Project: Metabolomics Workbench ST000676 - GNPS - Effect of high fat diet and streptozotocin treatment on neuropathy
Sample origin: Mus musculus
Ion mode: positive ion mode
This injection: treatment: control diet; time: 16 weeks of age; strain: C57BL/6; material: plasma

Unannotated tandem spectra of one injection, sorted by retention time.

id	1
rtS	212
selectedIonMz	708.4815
184.0731 10
301.1366 1
317.1156 3
318.1227 4
318.2744 1
413.2742 5
414.2786 1
429.2445 13
430.2462 19
593.5157 10
646.1436 2
647.1006 1
648.1707 3
648.4081 1
650.1606 1
691.4648 3
691.5137 3
708.4838 100

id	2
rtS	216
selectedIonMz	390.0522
129.0543 15
130.0561 13
149.0250 32
150.0217 12
311.2816 14
330.2473 13
348.9940 24
349.0609 41
349.2373 21
355.0706 12
355.2059 20
355.2512 42
355.2839 45
355.3140 19
372.3138 12
373.1039 17
373.2042 15
373.3215 100

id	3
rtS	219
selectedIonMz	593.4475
89.0607 3
133.0854 5
177.1104 4
205.0879 1
221.1353 2
279.1628 2
320.2233 1
385.3712 2
458.7887 1
533.2183 1
558.3947 1
558.4565 1
576.3342 4
576.3629 5
576.4318 13
584.9304 21
585.4313 2
593.4438 100

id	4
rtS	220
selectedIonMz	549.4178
89.0588 4
119.0829 2
133.0848 6
177.1099 4
221.1393 3
265.1647 2
279.2337 1
280.2327 1
317.1004 5
355.7919 2
385.3714 1
406.2586 3
489.2508 12
532.2820 9
532.4553 2
540.9018 25
541.4022 4
549.4182 100

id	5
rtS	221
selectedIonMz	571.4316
89.0598 4
111.1174 1
117.0931 1
133.0867 4
161.1115 1
177.1124 4
221.1366 2
293.2016 1
341.3448 3
385.3726 2
413.2664 15
428.2629 1
429.9733 1
445.2061 1
527.2302 1
562.9120 20
563.4106 4
571.4307 100

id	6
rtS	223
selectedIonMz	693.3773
59.0624 3
301.1414 4
302.1434 4
303.1472 2
413.2646 8
414.2706 14
415.2761 13
633.1704 2
633.3062 1
691.1821 1
693.3820 100

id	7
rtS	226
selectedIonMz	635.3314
163.1113 2
215.1501 1
219.1725 3
223.0481 1
241.1954 1
271.2069 2
279.1129 1
361.1028 1
411.0851 1
467.1434 5
523.2048 14
556.4088 1
573.1818 1
579.2644 18
618.1847 4
618.4290 1
633.3041 1
635.3223 100

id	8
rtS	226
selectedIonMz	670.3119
541.1611 8
597.2205 19
653.2808 100
653.3625 6
670.3130 26

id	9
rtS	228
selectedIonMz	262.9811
82.9950 5
91.0540 5
101.0089 7
104.9910 34
128.9528 4
139.0388 16
143.0222 17
143.0451 4
143.0566 10
162.0048 10
179.0417 4
180.9756 8
203.0394 8
203.0821 4
204.9414 4
245.1151 6
245.1422 22
262.9790 100

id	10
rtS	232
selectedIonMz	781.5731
126.0260 4
184.0736 16
337.2685 5
355.2631 7
391.3415 4
413.2585 5
462.2682 29
464.2826 51
480.2781 100
498.2877 61
616.1776 3
657.8161 4
721.4323 3
743.4688 6
746.5089 3
746.5488 10
764.5511 79

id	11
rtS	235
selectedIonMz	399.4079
59.0618 74
88.1118 4
129.0510 3
130.1569 6
175.0127 3
199.0728 7
203.0683 6
255.2002 3
296.3068 4
299.1513 4
317.1178 19
338.9651 10
341.3517 44
381.3048 3
381.3143 3
381.3357 10
382.2193 4
399.4049 100

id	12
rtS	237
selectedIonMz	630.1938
223.0625 12
225.0581 7
267.0006 6
268.9996 8
281.0498 7
283.0520 6
302.1493 8
343.0156 7
355.0719 29
356.0728 18
357.0677 47
371.1012 31
372.0988 21
373.1010 57
431.0877 9
447.1224 15
595.1575 12
630.1935 100

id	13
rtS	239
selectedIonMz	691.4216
301.1409 32
413.2669 100
691.4190 35

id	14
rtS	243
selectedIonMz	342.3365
301.1418 100
307.2994 5
325.3114 36
342.3373 13

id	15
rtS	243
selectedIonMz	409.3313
71.0869 2
113.1325 2
149.0223 45
150.0258 20
167.0303 7
168.0364 4
262.1542 2
279.1563 2
280.1636 4
350.3442 2
391.2886 1
392.2884 44
409.3311 100

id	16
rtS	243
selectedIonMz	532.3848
129.0514 4
223.1939 6
241.1852 6
269.2491 4
325.3154 15
333.3275 7
351.3131 4
352.2913 3
352.3403 6
353.3179 9
370.3237 4
370.3401 5
413.3340 8
474.3250 4
515.3194 9
515.3416 11
515.3732 10
532.3835 100

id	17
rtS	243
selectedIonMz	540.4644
102.1273 73
191.1096 4
225.0639 2
239.1597 3
261.1118 4
282.0568 3
454.2542 3
478.7850 11
496.8805 5
505.4701 9
523.3721 6
523.4028 15
540.4664 100

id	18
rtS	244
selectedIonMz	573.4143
59.0611 14
119.0882 1
133.0617 1
133.0987 1
133.1063 1
161.1337 5
178.0946 1
263.1261 1
295.1173 1
397.1806 2
413.2652 1
556.4506 1
573.4154 100

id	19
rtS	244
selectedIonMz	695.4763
219.1743 66
242.1147 4
580.5425 100
622.4008 5
678.4520 32
695.4838 99

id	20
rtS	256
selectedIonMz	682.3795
119.0845 9
133.0647 8
237.1639 11
279.1241 5
307.1173 7
411.1789 7
429.1905 4
441.2017 6
531.2822 10
545.2570 10
622.1738 4
641.2789 100
665.3512 64
682.3841 14

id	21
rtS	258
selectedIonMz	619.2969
117.0088 2
361.1540 2
417.2299 1
463.1704 1
507.1767 1
533.2271 2
558.1649 1
560.1723 1
563.2355 5
584.4451 1
589.2891 15
617.3234 1
619.2976 100

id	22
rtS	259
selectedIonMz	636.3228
563.2349 3
589.2879 10
619.2983 100
636.3267 15

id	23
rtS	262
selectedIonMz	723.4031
59.0620 6
184.0743 2
252.1323 1
413.2667 1
445.3687 1
608.5042 1
608.5717 1
608.9482 1
616.2107 1
618.1887 1
661.1432 1
692.1705 1
706.3915 1
706.4551 3
706.5029 1
721.1094 1
723.4070 100

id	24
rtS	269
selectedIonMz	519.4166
59.0617 10
129.0539 1
129.1024 9
177.0528 2
301.1406 2
314.2718 1
347.2928 2
361.3251 2
385.2964 4
413.2693 18
443.3453 2
459.2729 2
460.2552 1
461.3556 2
501.3562 19
502.3824 2
517.7627 2
519.4120 100

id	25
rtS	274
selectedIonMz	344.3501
88.1166 2
98.9827 7
152.0648 3
153.0665 4
174.9927 9
215.0277 3
228.0905 2
250.9977 7
303.1443 11
327.0067 16
327.0781 62
327.1987 8
328.0812 5
344.3503 100

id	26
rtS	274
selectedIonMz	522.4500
88.1118 24
104.1039 3
132.1120 4
132.1348 7
184.0719 16
416.2705 6
427.3521 23
445.3706 51
487.3750 100
505.4167 5
522.4497 56

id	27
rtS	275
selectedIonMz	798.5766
149.0220 10
167.0312 4
184.0730 10
279.1584 5
391.2835 78
408.3083 3
780.5563 28
798.5665 100

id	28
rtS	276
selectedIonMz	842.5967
184.0719 9
413.2653 4
414.2686 3
451.3736 3
452.3836 4
824.5851 15
839.9056 1
842.5929 100

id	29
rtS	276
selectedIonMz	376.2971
88.1070 4
88.1189 8
97.0761 2
98.9773 1
109.1043 2
228.9641 5
256.9663 17
267.2715 8
315.9877 6
335.1365 6
341.2929 11
341.3103 4
341.3189 25
358.3159 2
359.2409 2
359.3000 29
359.3271 38
376.2984 100

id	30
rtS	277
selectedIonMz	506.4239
88.1117 50
116.1413 13
147.0156 7
165.0351 3
241.0552 9
321.0201 6
321.0310 14
377.0950 76
377.1185 4
402.8419 4
428.3682 13
433.1518 65
446.3817 5
488.3505 5
489.2196 100
504.8135 4
506.4217 56
